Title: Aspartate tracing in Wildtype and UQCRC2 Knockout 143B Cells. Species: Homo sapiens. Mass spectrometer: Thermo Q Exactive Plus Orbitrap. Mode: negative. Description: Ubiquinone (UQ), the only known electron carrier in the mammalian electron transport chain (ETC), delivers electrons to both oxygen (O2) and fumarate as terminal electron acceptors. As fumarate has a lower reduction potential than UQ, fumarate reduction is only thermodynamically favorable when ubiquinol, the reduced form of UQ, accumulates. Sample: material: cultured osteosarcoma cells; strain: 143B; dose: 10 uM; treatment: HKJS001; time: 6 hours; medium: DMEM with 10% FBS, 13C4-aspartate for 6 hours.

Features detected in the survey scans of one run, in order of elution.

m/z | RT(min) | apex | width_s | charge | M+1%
184.954 | 11.38 | 1.1e5 | 26 | - | -
156.102 | 11.38 | 4.1e4 | 176 | - | -
108.020 | 11.38 | 3.9e4 | 9 | - | -
100.039 | 11.38 | 3.9e4 | 96 | - | -
187.106 | 11.38 | 2.7e4 | 13 | - | -
149.060 | 11.38 | 2.3e4 | 9 | - | -
372.970 | 11.41 | 5.1e4 | 41 | - | -
193.022 | 11.41 | 4.4e4 | 25 | - | -
170.081 | 11.41 | 4.1e4 | 85 | - | -
458.948 | 11.41 | 3.3e4 | 36 | - | -
251.469 | 11.41 | 3.3e4 | 10 | - | -
137.026 | 11.41 | 2.7e4 | 7 | - | -
604.070 | 11.41 | 6.4e4 | 15 | 1 | 19
157.013 | 11.43 | 8.7e4 | 18 | - | -
157.115 | 11.43 | 7.4e4 | 10 | - | -
116.933 | 11.43 | 4.4e4 | 95 | - | -
191.011 | 11.43 | 3.5e4 | 9 | - | -
101.023 | 11.46 | 2.3e5 | 12 | - | -
98.023 | 11.46 | 1.9e5 | 7 | - | -
125.899 | 11.46 | 6.6e4 | 9 | - | -
368.999 | 11.46 | 5.4e4 | 19 | - | -
191.010 | 11.46 | 4.1e4 | 26 | - | -
214.189 | 11.46 | 3.0e4 | 23 | - | -
293.997 | 11.46 | 2.4e4 | 45 | - | -
99.080 | 11.46 | 2.4e4 | 18 | - | -
122.043 | 11.46 | 2.3e4 | 9 | - | -
74.992 | 11.48 | 1.2e5 | 90 | - | -
80.964 | 11.48 | 1.0e5 | 29 | - | -
131.081 | 11.48 | 3.4e4 | 23 | - | -
152.070 | 11.48 | 3.2e4 | 57 | - | -
138.946 | 11.48 | 2.9e4 | 16 | - | -
140.034 | 11.48 | 2.9e4 | 10 | - | -
137.949 | 11.48 | 2.5e4 | 6 | - | -
191.107 | 11.48 | 2.4e4 | 9 | - | -
134.959 | 11.48 | 2.4e4 | 6 | - | -
151.075 | 11.50 | 3.8e4 | 99 | - | -
212.988 | 11.50 | 2.5e4 | 15 | - | -
144.065 | 11.53 | 3.0e4 | 13 | - | -
75.993 | 11.53 | 2.3e4 | 20 | - | -
157.129 | 11.55 | 7.3e4 | 16 | - | -
157.115 | 11.55 | 6.0e4 | 13 | - | -
198.904 | 11.55 | 2.9e4 | 25 | - | -
231.014 | 11.55 | 2.8e4 | 10 | - | -
123.901 | 11.58 | 2.0e5 | 67 | - | -
88.039 | 11.58 | 1.7e5 | 35 | - | -
304.078 | 11.58 | 4.3e4 | 13 | - | -
158.081 | 11.58 | 3.7e4 | 141 | - | -
179.055 | 11.58 | 3.1e4 | 9 | - | -
82.040 | 11.58 | 3.0e4 | 10 | - | -
111.080 | 11.58 | 2.8e4 | 10 | - | -
156.110 | 11.58 | 2.6e4 | 6 | - | -
198.113 | 11.58 | 2.4e4 | 16 | - | -
197.081 | 11.58 | 2.4e4 | 12 | - | -
286.068 | 11.58 | 2.4e4 | 15 | - | -
216.915 | 11.60 | 6.4e4 | 60 | - | -
136.995 | 11.60 | 3.3e4 | 26 | - | -
133.065 | 11.60 | 3.3e4 | 28 | - | -
136.948 | 11.63 | 1.7e5 | 283 | - | -
159.893 | 11.63 | 3.5e4 | 7 | - | -
220.899 | 11.63 | 3.3e4 | 15 | - | -
165.054 | 11.63 | 3.1e4 | 66 | - | -
120.044 | 11.63 | 2.8e4 | 6 | - | -
237.134 | 11.63 | 2.4e4 | 31 | - | -
98.023 | 11.65 | 1.7e5 | 10 | - | -
125.899 | 11.65 | 8.2e4 | 6 | - | -
88.003 | 11.65 | 3.5e4 | 109 | - | -
117.074 | 11.65 | 2.6e4 | 10 | - | -
112.998 | 11.65 | 2.6e4 | 10 | - | -
186.157 | 11.65 | 2.4e4 | 20 | - | -
80.964 | 11.67 | 9.7e4 | 26 | - | -
422.087 | 11.67 | 9.2e4 | 15 | 1 | 16
136.050 | 11.67 | 5.6e4 | 9 | - | -
92.024 | 11.67 | 4.7e4 | 10 | - | -
121.051 | 11.67 | 4.5e4 | 7 | - | -
116.034 | 11.67 | 4.1e4 | 76 | - | -
192.102 | 11.67 | 3.9e4 | 144 | - | -
150.066 | 11.67 | 3.4e4 | 10 | - | -
138.946 | 11.70 | 2.9e4 | 18 | - | -
252.924 | 11.70 | 2.8e4 | 38 | - | -
73.028 | 11.72 | 1.5e5 | 117 | - | -
148.050 | 11.72 | 5.0e4 | 9 | - | -
122.043 | 11.72 | 2.8e4 | 16 | - | -
126.091 | 11.72 | 2.7e4 | 10 | - | -
286.013 | 11.75 | 3.5e4 | 79 | - | -
154.997 | 11.75 | 3.3e4 | 13 | - | -
137.890 | 11.75 | 2.7e4 | 15 | - | -
161.008 | 11.77 | 6.8e4 | 16 | - | -
157.115 | 11.77 | 6.5e4 | 19 | - | -
134.959 | 11.77 | 3.3e4 | 15 | - | -
206.046 | 11.77 | 2.7e4 | 12 | - | -
108.020 | 11.77 | 2.5e4 | 7 | - | -
111.080 | 11.77 | 2.5e4 | 9 | - | -
149.008 | 11.77 | 2.4e4 | 15 | - | -
141.018 | 11.80 | 3.6e4 | 34 | - | -
196.928 | 11.80 | 3.5e4 | 19 | - | -
105.054 | 11.80 | 3.0e4 | 26 | - | -
133.086 | 11.80 | 3.0e4 | 47 | - | -
157.130 | 11.82 | 5.7e4 | 6 | - | -
211.169 | 11.84 | 2.3e4 | 15 | - | -
125.899 | 11.87 | 7.2e4 | 19 | - | -
94.036 | 11.89 | 2.1e5 | 45 | - | -
148.050 | 11.89 | 2.8e4 | 6 | - | -
214.188 | 11.89 | 2.5e4 | 31 | - | -
132.867 | 11.89 | 2.3e4 | 7 | - | -
206.046 | 11.89 | 2.3e4 | 7 | - | -
108.020 | 11.94 | 3.9e4 | 13 | - | -
120.044 | 11.97 | 3.1e4 | 15 | - | -
137.890 | 11.97 | 2.9e4 | 55 | - | -
157.115 | 11.99 | 7.2e4 | 18 | - | -
111.080 | 11.99 | 3.0e4 | 18 | - | -
164.107 | 11.99 | 2.7e4 | 13 | - | -
119.034 | 11.99 | 2.7e4 | 13 | - | -
110.974 | 11.99 | 2.4e4 | 15 | - | -
149.008 | 11.99 | 2.3e4 | 10 | - | -
84.008 | 12.01 | 4.0e4 | 52 | - | -
109.028 | 12.01 | 2.6e4 | 19 | - | -
107.035 | 12.04 | 1.9e5 | 7 | - | -
294.831 | 12.04 | 1.5e5 | 53 | - | -
92.024 | 12.04 | 4.5e4 | 6 | - | -
138.946 | 12.04 | 3.5e4 | 28 | - | -
126.055 | 12.04 | 2.8e4 | 7 | - | -
105.054 | 12.04 | 2.4e4 | 9 | - | -
157.129 | 12.06 | 6.6e4 | 22 | - | -
82.040 | 12.06 | 3.6e4 | 7 | - | -
170.899 | 12.06 | 3.3e4 | 50 | - | -
201.149 | 12.06 | 2.3e4 | 6 | - | -
139.039 | 12.06 | 2.3e4 | 9 | - | -
521.983 | 12.07 | 7.8e4 | 26 | - | -
108.020 | 12.09 | 4.2e4 | 9 | - | -
196.928 | 12.09 | 3.7e4 | 20 | - | -
144.073 | 12.09 | 3.4e4 | 22 | - | -
270.888 | 12.09 | 3.0e4 | 10 | - | -
158.943 | 12.11 | 4.7e4 | 36 | - | -
195.138 | 12.11 | 3.2e4 | 15 | - | -
198.904 | 12.11 | 2.4e4 | 6 | - | -
214.858 | 12.11 | 2.4e4 | 10 | - | -
137.949 | 12.11 | 2.3e4 | 15 | - | -
579.027 | 12.14 | 9.1e4 | 15 | - | -
157.115 | 12.14 | 6.7e4 | 20 | - | -
217.853 | 12.14 | 5.1e4 | 34 | - | -
125.899 | 12.14 | 4.5e4 | 7 | - | -
180.957 | 12.14 | 4.3e4 | 70 | - | -
198.923 | 12.14 | 3.5e4 | 36 | - | -
186.157 | 12.14 | 2.5e4 | 12 | - | -
186.084 | 12.14 | 2.3e4 | 25 | - | -
132.055 | 12.16 | 1.7e5 | 7 | - | -
83.024 | 12.16 | 1.6e5 | 6 | - | -
117.018 | 12.16 | 1.2e5 | 93 | - | -
120.055 | 12.16 | 9.0e4 | 6 | - | -
148.050 | 12.16 | 7.8e4 | 6 | - | -
136.050 | 12.16 | 7.3e4 | 6 | - | -
91.029 | 12.16 | 6.8e4 | 6 | - | -
121.051 | 12.16 | 6.7e4 | 7 | - | -
92.024 | 12.16 | 6.6e4 | 9 | - | -
118.040 | 12.16 | 6.5e4 | 6 | - | -
134.035 | 12.16 | 6.4e4 | 6 | - | -
163.061 | 12.16 | 6.2e4 | 9 | - | -
130.040 | 12.16 | 6.0e4 | 10 | - | -
124.050 | 12.16 | 6.0e4 | 6 | - | -
82.040 | 12.16 | 4.9e4 | 4 | - | -
105.044 | 12.16 | 4.9e4 | 7 | - | -
125.034 | 12.16 | 3.5e4 | 6 | - | -
99.019 | 12.16 | 3.4e4 | 54 | - | -
214.926 | 12.16 | 3.2e4 | 61 | - | -
187.061 | 12.16 | 2.6e4 | 12 | - | -
543.951 | 12.16 | 2.4e4 | 29 | - | -
201.149 | 12.16 | 2.4e4 | 7 | - | -
116.933 | 12.18 | 3.5e4 | 15 | - | -
77.968 | 12.18 | 3.2e4 | 23 | - | -
109.028 | 12.18 | 3.2e4 | 44 | - | -
75.993 | 12.18 | 2.8e4 | 41 | - | -
156.907 | 12.18 | 2.6e4 | 29 | - | -
206.046 | 12.21 | 3.2e4 | 28 | - | -
216.853 | 12.23 | 1.9e5 | 55 | - | -
177.902 | 12.23 | 3.4e4 | 83 | - | -
193.026 | 12.23 | 3.0e4 | 16 | - | -
152.070 | 12.23 | 2.7e4 | 7 | - | -
214.858 | 12.23 | 2.5e4 | 13 | - | -
179.055 | 12.23 | 2.5e4 | 17 | - | -
295.831 | 12.26 | 4.1e4 | 53 | - | -
164.115 | 12.26 | 3.8e4 | 31 | - | -
108.020 | 12.26 | 3.1e4 | 10 | - | -
120.044 | 12.26 | 2.6e4 | 18 | - | -
157.128 | 12.28 | 6.7e4 | 19 | - | -
334.797 | 12.28 | 3.2e4 | 27 | - | -
161.912 | 12.28 | 2.8e4 | 17 | - | -
165.054 | 12.28 | 2.5e4 | 29 | - | -
99.924 | 12.31 | 1.6e5 | 92 | - | -
339.796 | 12.31 | 3.5e4 | 23 | - | -
116.933 | 12.31 | 3.2e4 | 9 | - | -
135.970 | 12.31 | 2.4e4 | 18 | - | -
337.796 | 12.33 | 4.2e4 | 31 | - | -
195.138 | 12.33 | 2.7e4 | 22 | - | -
113.034 | 12.33 | 2.4e4 | 10 | - | -
94.036 | 12.35 | 2.2e5 | 19 | - | -
340.795 | 12.35 | 5.2e4 | 29 | 1 | 27
158.128 | 12.35 | 2.8e4 | 6 | - | -
111.080 | 12.35 | 2.4e4 | 9 | - | -
179.070 | 12.35 | 2.4e4 | 42 | - | -
400.762 | 12.38 | 2.7e4 | 29 | - | -
108.020 | 12.38 | 2.5e4 | 7 | - | -
107.933 | 12.40 | 2.9e4 | 45 | - | -
201.149 | 12.40 | 2.4e4 | 12 | - | -
342.798 | 12.40 | 2.4e4 | 25 | - | -
241.870 | 12.41 | 2.4e4 | 25 | - | -
101.023 | 12.43 | 2.1e5 | 26 | - | -
148.050 | 12.43 | 6.0e4 | 4 | - | -
125.899 | 12.43 | 5.5e4 | 6 | - | -
133.065 | 12.43 | 3.8e4 | 45 | - | -
116.932 | 12.43 | 3.0e4 | 6 | - | -
149.060 | 12.43 | 2.6e4 | 47 | - | -
118.925 | 12.45 | 1.3e5 | 102 | - | -
157.129 | 12.45 | 6.2e4 | 20 | - | -
160.891 | 12.45 | 5.6e4 | 50 | - | -
151.075 | 12.45 | 2.9e4 | 36 | - | -
150.055 | 12.45 | 2.5e4 | 13 | - | -
194.029 | 12.45 | 2.4e4 | 7 | - | -
113.096 | 12.45 | 2.3e4 | 6 | - | -
136.890 | 12.48 | 2.2e5 | 87 | - | -
242.872 | 12.48 | 1.5e5 | 65 | - | -
162.892 | 12.48 | 7.9e4 | 79 | - | -
159.893 | 12.48 | 6.5e4 | 47 | - | -
156.894 | 12.48 | 4.8e4 | 79 | - | -
137.096 | 12.48 | 3.6e4 | 103 | - | -
123.080 | 12.48 | 3.4e4 | 13 | - | -
143.034 | 12.48 | 3.1e4 | 34 | - | -
187.106 | 12.48 | 2.8e4 | 16 | - | -
144.065 | 12.48 | 2.6e4 | 25 | - | -
273.891 | 12.48 | 2.4e4 | 74 | - | -
231.014 | 12.48 | 2.6e4 | 13 | - | -
158.943 | 12.50 | 3.1e4 | 10 | - | -
234.872 | 12.52 | 2.2e5 | 78 | - | -
157.116 | 12.52 | 6.1e4 | 17 | - | -
164.894 | 12.52 | 3.8e4 | 36 | - | -
158.892 | 12.52 | 3.2e4 | 35 | - | -
120.044 | 12.52 | 2.6e4 | 9 | - | -
236.870 | 12.55 | 1.6e5 | 41 | - | -
154.946 | 12.55 | 8.9e4 | 204 | - | -
146.100 | 12.55 | 4.0e4 | 19 | - | -
124.050 | 12.55 | 3.0e4 | 6 | - | -
116.923 | 12.55 | 2.7e4 | 6 | - | -
100.932 | 12.55 | 2.5e4 | 12 | - | -
125.034 | 12.55 | 2.4e4 | 10 | - | -
172.097 | 12.55 | 2.3e4 | 12 | - | -
239.871 | 12.57 | 1.6e5 | 55 | - | -
203.088 | 12.57 | 7.3e4 | 22 | - | -
265.057 | 12.57 | 6.0e4 | 16 | - | -
140.070 | 12.57 | 4.7e4 | 90 | - | -
161.893 | 12.57 | 3.2e4 | 44 | - | -
132.029 | 12.57 | 3.0e4 | 17 | - | -
126.091 | 12.57 | 2.3e4 | 22 | - | -
176.894 | 12.60 | 4.7e4 | 71 | - | -
125.899 | 12.60 | 4.1e4 | 19 | - | -
243.081 | 12.60 | 3.1e4 | 17 | - | -
82.040 | 12.60 | 2.7e4 | 23 | - | -
313.185 | 12.60 | 2.4e4 | 15 | - | -
99.924 | 12.62 | 1.7e5 | 99 | - | -
121.051 | 12.62 | 7.7e4 | 6 | - | -
91.029 | 12.62 | 7.1e4 | 10 | - | -
133.051 | 12.62 | 5.7e4 | 9 | - | -
139.006 | 12.62 | 4.5e4 | 82 | - | -
265.044 | 12.62 | 4.4e4 | 22 | - | -
107.043 | 12.62 | 3.3e4 | 9 | - | -
115.919 | 12.62 | 3.1e4 | 32 | - | -
110.974 | 12.62 | 2.5e4 | 9 | - | -
175.024 | 12.65 | 4.4e4 | 12 | - | -
137.023 | 12.65 | 3.8e4 | 55 | - | -
156.907 | 12.65 | 2.3e4 | 10 | - | -
93.030 | 12.65 | 2.3e4 | 13 | - | -
94.036 | 12.67 | 2.3e5 | 79 | - | -
130.058 | 12.67 | 2.8e4 | 20 | - | -
87.007 | 12.69 | 1.1e5 | 114 | - | -
122.043 | 12.69 | 2.8e4 | 13 | - | -
177.091 | 12.69 | 2.5e4 | 15 | - | -
186.084 | 12.69 | 2.4e4 | 20 | - | -
126.055 | 12.72 | 3.0e4 | 42 | - | -
151.050 | 12.72 | 2.3e4 | 7 | - | -
164.107 | 12.72 | 2.3e4 | 6 | - | -
323.072 | 12.72 | 5.3e4 | 15 | - | -
116.070 | 12.74 | 2.2e5 | 28 | - | -
216.051 | 12.74 | 1.0e5 | 13 | - | -
440.008 | 12.74 | 5.4e4 | 15 | 1 | 27
343.047 | 12.74 | 3.7e4 | 16 | - | -
159.526 | 12.74 | 3.6e4 | 9 | - | -
461.990 | 12.74 | 3.5e4 | 15 | - | -
136.995 | 12.74 | 3.1e4 | 64 | - | -
126.091 | 12.74 | 2.3e4 | 7 | - | -
444.942 | 12.75 | 4.3e4 | 13 | - | -
110.023 | 12.77 | 2.2e5 | 10 | - | -
306.065 | 12.77 | 8.8e4 | 15 | 1 | 13
284.041 | 12.77 | 7.5e4 | 13 | 1 | 14
447.941 | 12.77 | 6.8e4 | 13 | - | -
196.060 | 12.77 | 6.0e4 | 13 | - | -
441.943 | 12.77 | 4.9e4 | 12 | - | -
305.061 | 12.77 | 4.3e4 | 13 | - | -
173.008 | 12.77 | 4.3e4 | 19 | - | -
358.018 | 12.77 | 4.2e4 | 16 | 1 | 15
440.021 | 12.77 | 4.0e4 | 16 | 1 | 15
441.984 | 12.77 | 3.9e4 | 7 | - | -
364.026 | 12.77 | 3.5e4 | 16 | - | -
446.942 | 12.77 | 3.4e4 | 13 | - | -
105.018 | 12.77 | 3.3e4 | 23 | - | -
233.030 | 12.77 | 3.1e4 | 15 | - | -
153.054 | 12.77 | 3.1e4 | 12 | - | -
342.031 | 12.77 | 6.1e4 | 15 | 1 | 30
445.941 | 12.77 | 4.8e4 | 13 | - | -
417.993 | 12.77 | 2.7e4 | 12 | - | -
462.003 | 12.77 | 2.7e4 | 17 | - | -
133.990 | 12.79 | 3.6e4 | 67 | - | -
202.942 | 12.79 | 3.2e4 | 20 | - | -
663.113 | 12.79 | 2.6e4 | 13 | 1 | 22
449.943 | 12.79 | 2.5e4 | 16 | - | -
105.054 | 12.79 | 2.4e4 | 17 | - | -
191.107 | 12.79 | 2.3e4 | 10 | - | -
98.023 | 12.82 | 2.2e5 | 64 | - | -
324.075 | 12.82 | 1.1e5 | 15 | - | -
322.067 | 12.82 | 7.5e4 | 13 | - | -
172.061 | 12.82 | 5.3e4 | 22 | - | -
364.013 | 12.82 | 3.1e4 | 17 | - | -
75.993 | 12.82 | 2.7e4 | 9 | - | -
179.070 | 12.82 | 2.6e4 | 10 | - | -
295.831 | 12.82 | 2.5e4 | 19 | - | -
88.039 | 12.84 | 1.7e5 | 55 | - | -
157.128 | 12.84 | 7.3e4 | 16 | - | -
157.116 | 12.84 | 6.4e4 | 10 | - | -
424.001 | 12.84 | 2.7e4 | 13 | - | -
227.960 | 12.84 | 2.4e4 | 4 | - | -
150.055 | 12.84 | 2.3e4 | 7 | - | -
116.932 | 12.86 | 3.5e4 | 16 | - | -
217.853 | 12.86 | 3.1e4 | 22 | - | -
84.008 | 12.86 | 3.0e4 | 10 | - | -
294.831 | 12.87 | 7.9e4 | 17 | - | -
107.035 | 12.89 | 2.2e5 | 17 | - | -
209.008 | 12.89 | 1.3e5 | 20 | - | -
130.040 | 12.89 | 7.6e4 | 12 | - | -
123.080 | 12.89 | 3.1e4 | 16 | - | -
195.138 | 12.89 | 2.9e4 | 9 | - | -
206.046 | 12.89 | 2.6e4 | 9 | - | -
165.018 | 12.91 | 1.2e5 | 29 | - | -
157.115 | 12.91 | 6.0e4 | 20 | - | -
158.128 | 12.91 | 2.7e4 | 6 | - | -
78.965 | 12.94 | 2.7e4 | 61 | - | -
130.058 | 12.94 | 2.3e4 | 7 | - | -
145.050 | 12.96 | 1.9e5 | 6 | - | -
148.050 | 12.96 | 1.3e5 | 12 | - | -
122.035 | 12.96 | 1.3e5 | 7 | - | -
131.034 | 12.96 | 1.2e5 | 6 | - | -
136.050 | 12.96 | 1.2e5 | 6 | - | -
134.035 | 12.96 | 9.8e4 | 10 | - | -
133.051 | 12.96 | 7.7e4 | 10 | - | -
175.061 | 12.96 | 7.4e4 | 6 | - | -
150.066 | 12.96 | 6.3e4 | 15 | - | -
108.019 | 12.96 | 6.3e4 | 9 | - | -
124.050 | 12.96 | 6.2e4 | 4 | - | -
162.066 | 12.96 | 6.0e4 | 7 | - | -
189.077 | 12.96 | 5.8e4 | 4 | - | -
147.066 | 12.96 | 5.1e4 | 9 | - | -
107.043 | 12.96 | 4.9e4 | 13 | - | -
186.077 | 12.96 | 4.8e4 | 7 | - | -
125.034 | 12.96 | 4.3e4 | 6 | - | -
144.065 | 12.96 | 2.8e4 | 36 | - | -
198.917 | 12.96 | 2.7e4 | 30 | - | -
122.043 | 12.96 | 2.6e4 | 9 | - | -
151.050 | 12.96 | 2.4e4 | 7 | - | -
109.028 | 12.99 | 3.1e4 | 17 | - | -
149.059 | 12.99 | 2.3e4 | 15 | - | -
161.912 | 13.01 | 4.1e4 | 15 | - | -
144.073 | 13.01 | 2.7e4 | 16 | - | -
126.091 | 13.01 | 2.4e4 | 9 | - | -
97.064 | 13.01 | 2.3e4 | 15 | - | -
194.945 | 13.03 | 4.3e4 | 38 | - | -
125.899 | 13.03 | 3.6e4 | 7 | - | -
137.890 | 13.03 | 3.3e4 | 17 | - | -
158.128 | 13.03 | 3.3e4 | 6 | - | -
197.154 | 13.03 | 3.1e4 | 29 | - | -
184.097 | 13.03 | 2.7e4 | 39 | - | -
214.926 | 13.03 | 2.4e4 | 6 | - | -
157.128 | 13.06 | 6.8e4 | 10 | - | -
143.034 | 13.06 | 3.3e4 | 17 | - | -
211.169 | 13.06 | 2.7e4 | 25 | - | -
132.055 | 13.08 | 2.3e5 | 13 | - | -
83.024 | 13.08 | 1.9e5 | 6 | - | -
148.050 | 13.08 | 1.4e5 | 10 | - | -
91.029 | 13.08 | 1.2e5 | 12 | - | -
163.061 | 13.08 | 1.1e5 | 12 | - | -
131.035 | 13.08 | 1.1e5 | 4 | - | -
121.051 | 13.08 | 1.0e5 | 12 | - | -
134.035 | 13.08 | 9.9e4 | 4 | - | -
92.024 | 13.08 | 9.9e4 | 6 | - | -
122.035 | 13.08 | 8.8e4 | 12 | - | -
118.040 | 13.08 | 8.3e4 | 13 | - | -
107.024 | 13.08 | 8.1e4 | 4 | - | -
105.044 | 13.08 | 7.6e4 | 32 | - | -
124.050 | 13.08 | 7.3e4 | 6 | - | -
133.051 | 13.08 | 7.1e4 | 10 | - | -
108.020 | 13.08 | 5.6e4 | 12 | - | -
110.035 | 13.08 | 5.1e4 | 9 | - | -
293.063 | 13.08 | 4.9e4 | 20 | - | -
187.061 | 13.08 | 4.4e4 | 9 | - | -
189.077 | 13.08 | 4.3e4 | 10 | - | -
